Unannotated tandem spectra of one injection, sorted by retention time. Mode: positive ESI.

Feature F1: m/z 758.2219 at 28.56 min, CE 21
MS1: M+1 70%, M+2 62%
184.0732 15.26
203.0854 100.00
221.0842 29.13
239.0945 17.41
281.0507 17.70
299.0613 40.43
300.0612 16.46
301.0585 26.32
355.0702 30.10
359.0273 17.14
361.0275 14.33
416.0377 15.01
417.0337 21.34
429.0887 16.80
431.0874 20.69
457.0524 14.54
505.1093 16.46
687.1452 15.47

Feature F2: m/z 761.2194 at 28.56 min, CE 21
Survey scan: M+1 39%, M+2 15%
81.9833 7.35
83.1098 7.37
184.0734 25.93
249.2650 7.31
282.0722 6.56
299.0623 11.62
308.7263 8.37
360.0297 9.86
394.4146 6.87
479.3616 7.43
761.2192 100.00

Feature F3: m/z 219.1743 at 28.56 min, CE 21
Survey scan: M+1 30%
86.9583 7.17
219.1743 100.00

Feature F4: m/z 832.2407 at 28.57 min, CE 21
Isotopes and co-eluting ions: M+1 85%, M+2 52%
92.0538 5.63
147.9492 5.56
202.8516 5.66
221.0851 9.55
221.8636 8.06
225.0433 6.24
239.0951 11.57
281.0514 9.24
285.0110 10.99
299.0623 25.49
341.0194 5.57
350.9856 8.01
355.0705 50.10
388.2149 5.60
415.0374 9.91
429.0911 9.94
546.5054 7.15
832.2399 100.00

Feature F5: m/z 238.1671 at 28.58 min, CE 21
120.8570 6.18
131.0073 6.34
131.0856 14.03
132.0889 16.67
134.8867 8.46
191.2310 6.27
238.1673 100.00

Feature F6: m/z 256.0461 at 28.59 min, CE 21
69.0451 6.32
91.0686 5.35
99.9238 6.40
194.0094 55.28
256.0460 100.00

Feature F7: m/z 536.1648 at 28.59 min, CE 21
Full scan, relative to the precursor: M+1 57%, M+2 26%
97.0157 32.01
138.8304 34.79
281.0507 49.61
299.0620 56.64
374.9616 35.25
536.1661 100.00

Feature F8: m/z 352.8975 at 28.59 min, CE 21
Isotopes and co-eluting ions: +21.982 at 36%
51.9900 100.00
54.0150 72.36
56.0373 89.55
91.8679 74.27
267.7894 97.31

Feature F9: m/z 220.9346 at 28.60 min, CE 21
90.9767 52.49
203.0854 100.00
203.1072 14.91
210.8502 16.90

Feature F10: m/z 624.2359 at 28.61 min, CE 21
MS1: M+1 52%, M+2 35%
106.0357 31.37
221.0847 62.99
225.0426 40.26
229.8204 30.83
239.0938 39.06
295.1035 46.61
322.7556 34.20
537.9524 33.28
607.2087 45.29
624.2387 100.00

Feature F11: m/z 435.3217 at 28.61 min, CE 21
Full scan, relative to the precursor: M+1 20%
203.0857 100.00
246.1105 20.52
278.1186 21.15
385.0036 21.36

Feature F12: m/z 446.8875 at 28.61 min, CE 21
107.1081 85.21
127.1266 78.66
149.0231 86.18
152.9222 69.09
214.9295 81.79
224.1917 88.18
354.7036 100.00

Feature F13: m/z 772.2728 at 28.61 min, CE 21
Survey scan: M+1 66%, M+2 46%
147.9281 18.84
202.0655 26.59
203.0850 100.00
207.0618 22.47
468.0911 17.43
772.2756 47.22

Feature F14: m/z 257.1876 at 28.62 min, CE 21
86.0752 10.07
171.8102 9.36
203.0851 64.59
215.8133 11.22
257.1877 100.00

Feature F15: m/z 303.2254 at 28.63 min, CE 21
54.6186 50.98
58.3976 42.07
65.7499 50.63
88.5177 51.71
102.1277 100.00
112.7892 46.56
124.2365 52.00
146.6517 47.00
152.4497 47.78
154.1985 44.04
173.5565 47.31
196.7123 42.04

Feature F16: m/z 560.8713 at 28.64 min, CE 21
100.0540 19.51
136.1535 17.74
139.9210 19.02
158.9644 49.15
203.0849 100.00
243.1040 21.18
424.8967 28.69

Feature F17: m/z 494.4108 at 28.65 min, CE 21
52.9683 15.44
203.0855 100.00
381.6675 18.14
483.2872 17.43

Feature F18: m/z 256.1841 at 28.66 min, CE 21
92.8971 1.62
121.1559 1.51
133.9309 1.47
169.8957 1.57
192.8663 1.91
194.0093 13.24
198.7626 1.56
256.1842 100.00

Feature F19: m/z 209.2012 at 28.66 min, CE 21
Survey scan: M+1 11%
55.0051 2.00
88.0396 2.34
105.0435 2.26
127.0168 1.84
149.0236 1.99
189.0375 1.86
203.0853 11.13
209.2012 100.00

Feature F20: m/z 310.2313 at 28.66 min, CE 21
96.0788 16.36
125.1071 18.62
137.0244 19.23
140.8768 16.78
207.1852 38.06
222.1210 17.49
310.2309 100.00

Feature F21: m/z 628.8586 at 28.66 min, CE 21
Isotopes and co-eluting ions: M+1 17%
67.0244 76.90
120.8976 68.60
154.0580 64.21
187.0751 71.34
301.2235 68.41
492.8831 100.00
513.4503 83.20

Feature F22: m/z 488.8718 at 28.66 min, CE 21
54.0315 88.23
65.9373 82.76
223.2489 93.31
373.6676 100.00

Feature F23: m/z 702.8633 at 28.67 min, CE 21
203.0854 100.00
215.8099 18.82
306.0322 17.63
397.7222 18.62
684.9855 20.53

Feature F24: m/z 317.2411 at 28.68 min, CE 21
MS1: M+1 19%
52.0142 12.02
58.0159 12.79
74.9082 11.45
83.9912 12.04
102.1277 46.83
202.0778 100.00

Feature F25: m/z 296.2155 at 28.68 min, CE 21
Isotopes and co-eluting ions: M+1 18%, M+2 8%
90.9767 8.70
125.1073 25.76
128.1188 5.64
152.0371 5.77
202.0779 40.16
203.0834 9.91
207.1852 37.87
296.2154 100.00

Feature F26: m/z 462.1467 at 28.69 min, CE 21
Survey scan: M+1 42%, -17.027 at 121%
50.1584 17.26
50.6804 14.42
57.1019 16.39
81.1373 15.56
90.2322 18.05
96.6348 15.15
129.4615 18.19
184.4584 16.66
202.0778 100.00
203.0831 18.98
243.4737 18.49
359.4181 15.97

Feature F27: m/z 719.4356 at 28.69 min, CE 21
76.0625 20.18
97.0192 15.45
128.0908 19.41
146.8875 17.03
195.0730 18.77
202.0777 100.00
307.9737 18.51
333.8704 19.78
363.9571 18.84

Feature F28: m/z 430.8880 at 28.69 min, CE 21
64.9776 14.67
98.9840 17.44
111.1513 15.56
112.8693 14.97
158.2046 16.86
158.9640 66.65
202.0775 100.00
318.9215 15.77

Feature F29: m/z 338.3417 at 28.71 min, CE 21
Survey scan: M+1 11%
50.0631 11.87
62.0876 9.99
71.0568 10.32
148.9833 9.92
199.8218 10.52
202.0776 52.44
296.0533 9.84
303.3051 10.03
338.3416 100.00

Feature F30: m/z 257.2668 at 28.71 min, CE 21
202.0777 29.93
228.0901 5.39
254.1884 7.21
257.2669 100.00

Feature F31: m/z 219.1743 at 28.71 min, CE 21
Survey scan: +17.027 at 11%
131.0415 5.96
202.0779 41.14
203.0853 7.81
219.1742 100.00

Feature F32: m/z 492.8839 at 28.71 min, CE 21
82.0966 7.44
102.1277 100.00
126.0198 7.92
148.0500 7.74
158.9641 20.61
191.2458 7.79
202.0777 37.30
203.0846 7.23
220.9339 9.07
250.7222 7.64
288.9210 8.96
492.8807 12.41

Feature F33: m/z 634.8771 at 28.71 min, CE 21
120.8441 20.15
137.0415 19.58
154.0775 17.92
183.7919 18.97
202.0775 100.00
257.7589 21.42
305.8361 18.02
313.1021 25.29
347.3831 19.29
474.3108 19.36
520.0607 19.84

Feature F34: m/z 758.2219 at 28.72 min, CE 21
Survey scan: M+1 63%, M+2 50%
149.0449 7.23
167.0556 3.36
184.0732 6.98
203.0854 24.74
221.0847 7.87
225.0428 7.24
239.0951 6.76
281.0512 9.78
295.1026 2.75
299.0619 30.81
341.0181 5.61
355.0705 11.85
359.0287 17.11
415.0370 17.69
429.0875 13.35
441.5105 2.60
503.1077 10.41
758.2215 100.00

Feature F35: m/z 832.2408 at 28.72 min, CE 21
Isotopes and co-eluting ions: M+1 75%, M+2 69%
95.8705 5.04
170.0737 4.90
221.0852 9.95
239.0955 6.30
243.0609 4.56
259.2024 4.90
281.0518 10.27
299.0621 15.22
330.2019 4.62
355.0700 49.76
359.0285 7.22
415.0355 11.21
503.1070 5.15
534.2634 5.41
727.7563 4.62
832.2415 100.00

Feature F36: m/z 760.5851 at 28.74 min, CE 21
149.0449 12.15
184.0730 10.81
239.0955 10.13
281.0508 14.34
299.0624 25.05
300.0595 8.76
301.0605 14.93
355.0696 9.56
359.0290 12.85
360.0305 7.12
361.0266 9.16
416.0359 7.98
417.0346 6.89
429.0885 9.77
430.0887 9.18
431.0879 13.32
505.1074 8.16
760.5838 100.00

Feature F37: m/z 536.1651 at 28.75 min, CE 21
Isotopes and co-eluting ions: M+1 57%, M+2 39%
281.0512 46.29
288.2300 32.50
299.0619 58.01
390.8970 29.81
536.1661 100.00

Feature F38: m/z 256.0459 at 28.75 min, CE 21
84.9116 8.51
99.1232 10.51
194.0092 78.65
256.0457 100.00

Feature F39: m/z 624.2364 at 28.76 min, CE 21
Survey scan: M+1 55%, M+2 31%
125.8686 43.87
145.0714 47.80
160.9407 44.02
216.9817 38.84
221.0851 67.29
243.7874 39.58
295.1040 87.60
369.1213 90.62
492.8749 41.53
536.9683 41.43
624.2343 100.00

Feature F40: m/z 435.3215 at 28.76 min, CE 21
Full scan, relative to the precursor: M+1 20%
69.1113 83.74
71.8458 81.30
72.2370 78.03
73.6779 85.11
79.3479 79.79
128.7927 77.00
129.2222 88.96
186.3114 81.69
199.4474 94.14
276.6628 78.61
288.2849 74.80
293.5160 77.44
323.1930 100.00
414.3708 80.47

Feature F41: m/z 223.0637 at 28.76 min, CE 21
50.0332 21.02
98.9481 21.86
134.0761 23.30
149.0235 36.94
223.0633 100.00

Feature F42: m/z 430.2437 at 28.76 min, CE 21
100.0349 28.69
148.0746 29.83
158.9639 100.00
217.8537 35.30
245.9828 33.54
267.8791 30.62
272.2431 28.91
275.2588 31.35
360.0299 44.56
430.2441 74.46

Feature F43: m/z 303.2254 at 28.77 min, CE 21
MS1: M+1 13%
54.2864 34.01
57.7893 35.60
71.2065 40.50
100.9484 42.43
102.1278 100.00
193.7401 34.45
214.2897 35.40
273.0918 41.58

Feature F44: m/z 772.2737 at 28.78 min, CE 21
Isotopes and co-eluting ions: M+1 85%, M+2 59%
90.0676 39.09
163.9555 43.36
735.2834 44.56
772.2760 100.00

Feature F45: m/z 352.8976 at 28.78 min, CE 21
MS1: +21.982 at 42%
70.9032 15.10
72.1064 14.12
75.0207 16.85
80.9479 30.74
203.0850 100.00

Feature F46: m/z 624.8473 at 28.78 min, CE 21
89.0337 60.33
221.0841 100.00
239.0952 97.07
464.6503 59.04

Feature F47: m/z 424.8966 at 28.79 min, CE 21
84.0636 15.15
158.9639 89.16
185.8868 16.15
203.0853 100.00
222.9227 14.50
289.9687 17.65
365.4024 14.00
424.8968 39.09

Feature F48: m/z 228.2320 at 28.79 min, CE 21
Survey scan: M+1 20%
60.9469 6.00
76.9328 6.17
152.0168 5.60
202.0656 12.42
228.2322 100.00

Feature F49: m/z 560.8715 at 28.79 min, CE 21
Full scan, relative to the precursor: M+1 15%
78.0853 77.88
104.0763 67.14
158.8633 83.79
158.9643 98.14
186.8663 80.76
360.9990 83.35
404.7030 100.00

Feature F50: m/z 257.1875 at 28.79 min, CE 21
78.0164 11.22
87.9082 9.00
111.0229 9.94
188.9172 9.48
194.9425 12.90
203.0859 74.92
257.1877 100.00

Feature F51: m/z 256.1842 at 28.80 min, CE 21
190.0478 1.53
194.0090 11.91
203.0863 8.49
256.1841 100.00

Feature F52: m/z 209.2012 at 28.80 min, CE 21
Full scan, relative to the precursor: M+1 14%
149.0231 4.03
209.2012 100.00

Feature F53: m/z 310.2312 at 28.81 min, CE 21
101.1171 18.76
125.1070 24.27
128.9817 16.93
146.8483 18.19
207.1857 23.74
310.2310 100.00

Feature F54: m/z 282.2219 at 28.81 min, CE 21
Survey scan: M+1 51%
78.9421 17.88
78.9454 17.76
90.9763 17.72
102.0824 16.93
203.0850 100.00
209.7744 17.99
223.1460 23.33
282.2213 77.34

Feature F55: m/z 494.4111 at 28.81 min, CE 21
70.0969 83.40
77.0804 72.56
117.0875 90.28
126.8521 84.38
177.9915 76.12
197.1337 80.62
214.9336 83.35
229.1274 84.13
340.1537 100.00
413.8845 87.45
477.8972 82.52

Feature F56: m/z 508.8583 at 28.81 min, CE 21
100.0911 20.21
118.8906 16.85
130.0468 17.61
203.0852 100.00
256.9981 19.80
337.3032 16.31
353.7711 14.65
390.7990 16.54
395.8637 16.26

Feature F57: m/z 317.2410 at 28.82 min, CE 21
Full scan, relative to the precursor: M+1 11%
102.1276 62.70
110.9698 21.79
128.1492 20.83
180.9066 21.15
203.0862 100.00
274.8704 21.66
299.1628 23.19

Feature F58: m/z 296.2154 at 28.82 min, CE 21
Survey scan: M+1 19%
79.0817 5.46
90.9765 7.94
125.1075 22.11
128.0892 5.38
162.9276 7.18
203.0860 39.31
207.1859 47.83
229.2656 5.52
232.2129 6.05
296.2156 100.00

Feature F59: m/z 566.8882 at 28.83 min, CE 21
62.3385 84.03
64.9044 78.61
71.2125 100.00
87.1660 84.96
87.8249 80.03
103.0740 98.97
105.1595 89.55
124.2027 84.23
168.7092 82.23
205.0014 99.22

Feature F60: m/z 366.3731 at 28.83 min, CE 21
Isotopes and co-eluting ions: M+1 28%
78.8824 17.63
105.0760 20.12
239.9005 18.63
321.1553 19.20
323.6742 20.58
366.3729 100.00

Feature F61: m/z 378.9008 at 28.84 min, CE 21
62.0790 15.87
64.9951 15.06
118.9778 13.89
203.0855 100.00
224.2232 14.55
237.2505 15.50

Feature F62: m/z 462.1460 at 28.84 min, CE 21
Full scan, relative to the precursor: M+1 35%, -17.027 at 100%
190.8273 16.33
203.0856 100.00
243.0492 14.43
264.0047 14.44
337.9127 18.52

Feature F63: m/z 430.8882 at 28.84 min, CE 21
80.0593 17.76
158.1015 18.51
158.9641 100.00
202.0657 39.14
220.0471 15.78
303.9634 19.19
356.0582 17.86
357.3812 16.37
367.4371 17.29
409.4653 18.93

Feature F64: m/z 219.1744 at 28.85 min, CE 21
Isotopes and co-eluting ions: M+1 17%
85.8752 7.97
113.9250 7.10
151.8526 7.42
203.0854 54.15
203.2234 7.78
219.1740 100.00

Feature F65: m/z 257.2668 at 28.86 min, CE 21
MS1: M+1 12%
92.9435 6.30
102.1265 7.89
129.9409 7.61
148.9072 6.55
195.0127 13.01
257.2668 100.00

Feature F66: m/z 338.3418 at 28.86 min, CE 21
87.9214 10.39
100.9383 11.10
174.9569 11.23
203.0857 75.88
215.2103 10.73
293.8323 11.18
338.3422 100.00

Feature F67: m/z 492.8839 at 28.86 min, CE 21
98.0707 7.35
102.1276 100.00
121.0319 7.56
139.1835 7.06
140.8324 7.09
158.9641 15.98
316.7455 8.60
492.8856 15.53

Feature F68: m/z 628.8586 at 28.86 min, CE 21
74.1140 76.90
75.3355 81.59
131.4073 85.89
155.3029 100.00
180.7632 84.57
237.5308 83.64
299.6952 84.91
381.4282 90.48

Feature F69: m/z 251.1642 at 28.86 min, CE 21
52.0129 12.61
66.9042 12.71
175.7828 14.39
202.0655 30.98
203.0857 100.00
251.1645 92.48

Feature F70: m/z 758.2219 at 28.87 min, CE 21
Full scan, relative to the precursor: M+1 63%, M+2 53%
149.0447 8.09
167.0554 4.42
221.0841 5.98
225.0433 6.95
239.0943 3.75
281.0508 11.78
299.0614 38.31
341.0188 2.91
344.9764 4.17
355.0696 12.49
359.0288 17.83
413.7810 2.55
415.0376 12.38
429.0894 12.62
503.1057 10.38
758.2208 100.00

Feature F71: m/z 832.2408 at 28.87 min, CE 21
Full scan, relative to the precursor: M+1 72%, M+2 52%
156.9434 4.99
221.0842 14.06
225.0438 4.53
281.0510 7.42
299.0623 15.95
355.0703 53.47
359.0280 6.13
429.0895 5.87
657.1281 5.34
832.2408 100.00

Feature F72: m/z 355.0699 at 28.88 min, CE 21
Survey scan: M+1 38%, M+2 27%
73.0468 23.65
118.1586 11.35
155.1776 8.95
157.8565 10.02
161.9062 9.52
187.7904 9.22
203.0856 85.30
222.1013 9.00
229.9456 9.89
238.2934 9.06
247.7693 9.75
339.1716 9.58
355.0700 100.00

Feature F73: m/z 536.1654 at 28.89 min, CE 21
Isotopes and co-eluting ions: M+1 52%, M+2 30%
91.8622 35.03
101.0577 34.62
126.8750 41.21
248.7417 36.99
281.0522 55.03
299.0619 70.65
536.1644 100.00

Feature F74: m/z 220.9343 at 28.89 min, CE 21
83.0111 14.62
90.9767 50.45
92.9892 14.87
126.0600 18.05
202.0778 100.00
209.1483 15.26

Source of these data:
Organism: Homo sapiens; human cytomegalovirus
MS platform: Thermo Orbitrap Exploris 240
Study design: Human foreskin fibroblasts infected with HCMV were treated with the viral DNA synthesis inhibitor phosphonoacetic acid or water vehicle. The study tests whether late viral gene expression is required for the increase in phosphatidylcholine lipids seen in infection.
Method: positive mode, reversed phase C18
Treatment: HCMV infection with vehicle (water)
Time: 72 hours post infection
Material: cultured primary fibroblast cells
Strain: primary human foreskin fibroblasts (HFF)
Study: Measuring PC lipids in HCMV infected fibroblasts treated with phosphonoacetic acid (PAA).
